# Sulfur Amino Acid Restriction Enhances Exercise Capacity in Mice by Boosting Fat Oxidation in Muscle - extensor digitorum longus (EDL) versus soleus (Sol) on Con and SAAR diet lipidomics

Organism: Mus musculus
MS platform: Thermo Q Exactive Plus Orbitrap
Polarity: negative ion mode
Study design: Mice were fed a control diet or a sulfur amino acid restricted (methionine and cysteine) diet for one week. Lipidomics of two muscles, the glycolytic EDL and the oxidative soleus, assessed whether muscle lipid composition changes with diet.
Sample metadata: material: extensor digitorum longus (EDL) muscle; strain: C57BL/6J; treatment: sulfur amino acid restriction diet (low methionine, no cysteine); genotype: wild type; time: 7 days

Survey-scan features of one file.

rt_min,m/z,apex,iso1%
5.57,292.025,1.1e6,-
5.57,263.994,2.0e5,-
5.65,257.819,2.5e6,-
5.65,219.846,1.2e6,-
5.65,259.816,8.3e5,-
5.65,341.109,5.8e5,-
5.65,297.869,1.9e5,-
5.65,299.866,1.9e5,-
5.67,255.823,2.6e6,-
5.67,221.843,7.9e5,-
6.01,477.234,2.3e5,24
6.03,435.203,1.1e6,26
6.13,313.145,2.1e5,22
6.16,655.319,4.1e5,35
6.16,729.356,2.1e5,36
6.18,581.282,6.5e5,31
6.21,617.259,1.3e5,30
6.23,567.267,2.4e5,30
6.23,543.222,1.7e5,25
6.26,507.245,3.1e5,24
6.26,449.204,1.4e5,19
6.28,570.241,1.3e5,28
6.31,329.176,3.7e5,22
6.33,213.150,9.2e5,12
6.33,565.287,2.0e5,29
6.33,299.187,1.7e5,18
6.36,639.324,1.6e5,34
6.38,242.177,5.5e5,13
6.41,493.230,1.1e6,24
6.43,345.171,2.3e5,22
6.43,469.185,1.8e5,22
6.51,209.155,1.8e5,16
6.61,281.176,1.4e5,18
6.63,453.169,1.6e5,27
6.68,269.176,1.1e5,-
6.78,477.250,1.7e6,30
6.78,283.192,4.1e5,17
6.83,223.029,1.2e7,-
6.83,239.060,3.3e6,2
6.83,224.028,1.5e6,8
6.83,225.025,1.1e6,4
6.83,553.876,9.1e5,-
6.83,243.160,5.0e5,14
6.83,240.059,4.4e5,12
6.83,451.843,3.5e5,-
6.85,301.202,1.2e5,22
6.88,719.345,2.7e5,40
6.88,271.134,1.4e5,22
6.93,277.145,1.7e5,17
6.95,227.165,4.3e5,17
6.98,211.134,2.7e5,-
7.00,416.022,2.9e6,9
7.00,525.250,2.2e6,34
7.00,501.206,1.6e5,34
7.02,239.129,5.7e5,15
7.02,257.176,3.4e5,16
7.05,219.103,3.3e5,15
7.05,341.234,1.9e5,22
7.05,283.138,1.7e5,13
7.12,207.139,1.0e6,14
7.12,307.159,2.6e5,15
7.12,375.179,2.0e5,21
7.12,327.218,1.6e5,-
7.14,293.176,5.3e6,19
7.14,401.302,8.4e5,22
7.14,335.223,8.4e5,20
7.14,311.223,3.0e5,23
7.14,263.165,2.3e5,14
7.14,496.064,1.9e5,23
7.14,243.197,1.7e5,13
7.14,343.260,1.6e5,20
7.14,295.155,1.4e5,14
7.17,265.148,2.3e7,13
7.17,236.106,1.4e6,13
7.17,221.155,8.5e5,16
7.17,347.151,3.9e5,18
7.17,350.126,3.4e5,-
7.17,454.018,2.6e5,18
7.17,220.147,2.5e5,-
7.17,235.134,2.2e5,19
7.17,323.107,1.9e5,13
7.17,253.181,1.4e5,24
7.17,315.197,1.3e5,-
7.17,235.171,1.3e5,-
7.19,255.197,1.3e6,16
7.19,313.239,4.5e5,19
7.19,379.156,3.5e5,22
7.19,382.131,1.2e5,-
7.22,297.153,9.6e6,17
7.24,300.255,1.3e5,20
7.26,241.181,3.5e5,18
7.26,271.192,2.8e5,17
7.26,207.103,2.3e5,-
7.29,333.207,1.5e5,25
7.31,321.175,1.4e5,-
7.34,309.174,3.8e6,15
7.34,701.334,2.8e5,43
7.34,337.239,1.9e5,-
7.34,257.213,1.2e5,-
7.36,275.169,3.0e5,15
7.36,495.216,1.4e5,34
7.38,353.201,1.8e6,17
7.38,279.164,1.1e6,15
7.38,325.239,2.1e5,21
7.38,263.129,2.1e5,-
7.41,249.150,8.8e5,17
7.41,397.227,7.6e5,21
7.41,489.250,2.9e5,28
7.41,485.279,1.9e5,26
7.43,311.169,1.0e7,18
7.43,421.227,6.8e6,23
7.43,299.027,6.3e5,-
7.43,359.048,4.1e5,26
7.43,393.172,3.7e5,21
7.43,441.253,3.2e5,25
7.43,503.230,2.0e5,26
7.43,396.146,1.3e5,20
7.43,300.026,1.1e5,-
7.46,313.079,3.5e6,-
7.46,297.047,2.6e6,-
7.46,285.207,7.6e5,17
7.46,314.078,7.0e5,-
7.46,298.046,4.8e5,-
7.46,315.075,4.6e5,12
7.46,299.044,3.5e5,-
7.48,761.392,2.8e5,55
7.48,459.231,1.8e5,31
7.48,319.228,1.6e5,25
7.48,299.223,1.5e5,-
7.50,401.187,1.3e5,27
7.53,519.297,1.3e5,30
7.55,433.141,3.0e5,26
7.55,323.190,2.5e5,17
7.58,383.281,1.7e5,23
7.58,475.262,1.4e5,33
7.62,293.179,1.7e6,-
7.62,271.228,5.4e5,17
7.62,253.218,1.6e5,21
7.62,367.216,1.1e5,20
7.65,325.185,1.1e7,20
7.65,407.188,4.0e5,21
7.65,410.162,1.2e5,-
7.67,429.334,5.1e5,27
7.67,287.223,1.5e5,20
7.67,383.143,1.3e5,25
7.70,315.254,3.6e5,19
7.70,315.197,1.6e5,23
7.72,388.156,4.5e5,27
7.77,233.155,4.5e6,16
7.79,247.171,3.8e5,17
7.79,567.297,2.6e5,39
7.79,587.266,2.0e5,38
7.82,313.181,2.5e6,22
7.82,297.244,1.0e6,21
7.82,277.181,7.7e5,19
7.82,337.206,4.8e5,16
7.82,275.165,2.6e5,17
7.82,474.023,1.6e5,28
7.82,395.184,1.3e5,-
7.84,279.233,2.1e5,18
7.84,430.354,2.0e5,28
7.87,345.207,4.3e5,23
7.89,339.200,7.3e6,21
7.89,381.232,3.5e5,23
7.89,423.074,2.3e5,32
7.92,421.204,3.0e5,24
7.92,425.258,2.4e5,24
7.92,469.284,1.5e5,23
7.94,269.213,1.6e6,18
7.94,553.281,3.2e5,36
7.94,327.254,1.9e5,22
7.96,367.286,1.3e5,23
7.99,311.260,1.6e5,21
7.99,267.197,1.3e5,21
8.01,476.339,2.7e5,31
8.04,343.170,2.2e5,23
8.04,479.313,1.3e5,26
8.06,417.211,1.5e5,28
8.06,615.298,1.4e5,48
8.09,317.213,2.5e5,23
8.14,521.364,9.6e5,28
8.14,578.347,2.0e5,32
8.14,743.381,1.5e5,52
8.16,524.279,1.7e5,29
8.16,353.216,1.2e5,20
8.19,433.067,6.8e5,32
8.19,373.046,4.2e5,26
8.19,321.211,3.6e5,17
8.24,281.249,3.7e5,18
8.29,257.155,4.6e5,19
8.29,331.192,1.4e5,22
8.34,250.145,1.4e6,16
8.36,457.365,2.0e5,29
8.36,636.350,1.7e5,30
8.38,554.347,2.7e6,30
8.38,480.310,1.4e5,24
8.41,223.029,5.4e6,-
8.41,239.060,1.5e6,2
8.41,224.028,7.1e5,9
8.41,299.259,6.2e5,22
8.41,225.025,5.1e5,-
8.41,497.093,4.6e5,36
8.41,473.283,4.0e5,30
8.41,295.228,3.0e5,19
8.41,240.059,2.1e5,-
8.43,283.228,1.3e5,21
8.46,329.176,1.2e5,18
8.48,249.150,3.8e5,15
8.51,452.279,1.4e5,23
8.53,339.291,4.8e5,22
8.56,580.363,2.0e5,33
8.63,298.247,1.8e5,-
8.76,213.186,2.8e5,14
8.76,271.171,2.0e5,20
8.78,319.228,2.1e5,21
8.81,269.213,1.3e6,18
8.89,349.242,1.9e5,19
9.01,507.086,2.1e5,38
9.04,223.029,3.1e6,2
9.04,239.060,9.7e5,-
9.04,571.112,4.5e5,50
9.04,224.028,4.2e5,8
9.04,297.048,2.5e5,-
9.04,598.131,2.0e5,46
9.04,240.059,1.4e5,12
9.06,271.228,6.9e5,17
9.06,313.079,3.8e5,-
9.09,485.313,2.1e5,29
9.19,225.186,1.5e5,18
9.21,582.379,1.4e6,31
9.31,297.186,3.1e5,23
9.31,755.654,1.3e5,50
9.34,219.176,1.6e5,18
9.36,775.622,8.7e5,51
9.36,751.578,3.4e5,50
9.36,778.597,3.3e5,46
9.36,381.338,2.5e5,26
9.36,480.310,1.9e5,28
9.39,461.313,2.4e5,26
9.51,285.186,1.2e5,22
9.56,299.202,1.3e7,22
9.56,381.205,6.7e5,25
9.56,311.202,5.8e5,23
9.56,460.044,2.1e5,27
9.56,463.208,1.3e5,27
9.63,487.328,1.2e6,29
9.63,463.284,3.0e5,26
9.63,490.302,2.1e5,30
9.68,239.202,1.4e5,16
9.70,313.218,7.0e6,24
9.70,395.221,4.0e5,24
9.70,474.059,1.4e5,25
9.78,313.079,6.5e5,-
9.78,645.131,4.4e5,60
9.78,223.029,4.3e5,-
9.78,672.150,4.3e5,60
9.78,297.048,3.3e5,-
9.78,239.060,1.5e5,-
9.78,314.078,1.3e5,-
9.78,298.247,1.2e5,-
9.80,227.202,2.9e6,15
9.87,757.611,2.9e5,51
9.87,760.586,2.0e5,49
9.87,581.105,1.7e5,46
9.87,733.566,1.3e5,56
9.99,811.587,2.5e5,49
9.99,786.638,1.9e5,-
9.99,821.661,1.8e5,61
9.99,837.625,1.5e5,52
10.02,739.657,1.6e7,49
10.02,742.632,1.5e7,45
10.02,715.613,1.0e7,45
10.02,839.619,3.3e6,60
10.02,725.642,6.6e5,47
10.02,793.628,4.4e5,46
10.02,277.217,2.3e5,28
10.02,679.632,1.5e5,48
10.02,819.649,1.5e5,54
10.04,683.595,3.8e5,50
10.04,659.550,3.1e5,38
10.04,686.569,2.9e5,58
10.06,299.259,2.9e5,20
10.06,803.635,1.6e5,-
10.06,817.540,1.6e5,-
10.06,776.622,1.4e5,-
10.06,387.027,1.3e5,-
10.09,759.626,4.6e7,52
10.09,762.600,4.3e7,50
10.09,735.582,3.1e7,47
10.09,859.587,8.0e6,60
10.09,301.217,4.6e6,22
10.09,745.610,1.7e6,47
10.09,841.627,1.2e6,52
10.09,813.597,1.2e6,54
10.09,857.593,4.2e5,54
10.09,965.759,3.8e5,62
10.09,789.636,3.4e5,52
10.09,700.599,2.9e5,32
10.09,923.631,2.7e5,51
10.09,758.977,1.6e5,57
10.09,761.947,1.5e5,51
10.09,997.763,1.4e5,71
10.09,834.603,1.2e5,55
10.11,831.556,5.7e5,56
10.11,699.600,5.3e5,42
10.11,383.220,2.3e5,38
10.11,817.583,1.9e5,58
10.11,805.610,1.3e5,-
10.13,779.588,4.3e5,58
10.13,760.295,2.8e5,47
10.13,763.272,2.4e5,51
10.13,860.448,2.2e5,53
10.13,736.219,2.0e5,43
10.16,806.607,4.0e5,55
10.16,758.940,1.5e5,56
10.16,761.910,1.4e5,49
10.18,253.217,2.7e6,17
10.20,778.593,1.3e5,-
10.32,423.385,2.0e5,31
10.34,241.217,1.2e6,18
10.34,713.583,1.1e5,39
10.37,760.589,3.1e5,53
10.39,757.611,3.6e5,44
10.39,733.567,1.6e5,48
10.44,327.233,3.5e5,25
10.49,279.233,2.4e6,18
10.53,746.169,5.1e5,70
10.53,719.150,4.0e5,57
10.53,313.079,2.4e5,-
10.53,239.060,1.7e5,-
10.53,297.047,1.2e5,-
10.56,223.028,4.5e5,-
10.58,381.229,3.1e5,22
10.58,767.688,1.9e5,45
10.58,770.663,1.4e5,50
10.61,441.250,2.1e5,30
10.65,787.657,1.0e6,52
10.68,790.632,8.2e5,53
10.68,887.619,2.2e5,69
10.73,267.233,3.2e5,19
10.75,303.233,2.8e6,23
10.75,385.236,1.8e5,26
10.82,848.567,1.3e5,46
10.85,255.367,3.5e5,-
10.85,417.322,2.5e5,29
10.89,762.633,2.4e5,-
10.89,935.876,2.1e5,59
10.89,501.242,2.0e5,24
10.89,313.192,1.8e5,22
10.89,615.458,1.7e5,29
10.92,255.233,8.6e7,18
10.92,337.236,2.8e6,19
10.92,955.845,1.1e6,68
10.92,511.473,5.0e5,33
10.92,419.239,4.7e5,22
10.92,533.455,3.3e5,36
10.92,416.074,3.1e5,16
10.99,896.566,1.3e5,58
11.06,551.338,1.6e5,42
11.06,297.280,1.4e5,21
11.06,554.313,1.3e5,33
11.18,281.249,9.5e6,21
11.18,363.252,2.6e5,26
11.32,223.028,1.0e6,3
11.32,820.187,5.3e5,67
11.32,239.060,4.3e5,-
11.32,793.168,2.6e5,66
11.32,224.028,1.2e5,-
11.35,465.431,1.6e5,30
11.49,269.249,2.6e6,19
11.56,403.264,1.2e5,29
11.58,369.301,1.4e5,20
11.89,455.248,3.4e5,33
11.92,383.317,1.2e5,23
11.94,325.311,1.2e5,-
12.04,529.273,2.6e5,20
12.04,379.252,1.6e5,-
12.06,283.264,1.5e8,20
12.06,365.267,4.3e6,21
12.06,567.536,1.9e6,44
12.06,223.028,1.5e6,-
12.06,983.876,1.2e6,64
12.06,444.106,9.1e5,25
12.06,589.518,8.0e5,46
12.06,447.270,6.7e5,24
12.06,239.060,6.6e5,-
12.06,894.205,4.7e5,69
12.06,671.521,3.9e5,51
12.06,448.099,2.8e5,22
12.06,313.078,2.4e5,11
12.06,963.906,2.4e5,62
12.06,753.524,1.8e5,41
12.06,224.028,1.7e5,-
12.06,463.346,1.6e5,33
12.06,221.889,1.6e5,-
12.06,297.047,1.5e5,-
12.06,473.283,1.5e5,25
12.06,225.025,1.5e5,-
12.06,461.144,1.4e5,-
12.06,219.891,1.3e5,-
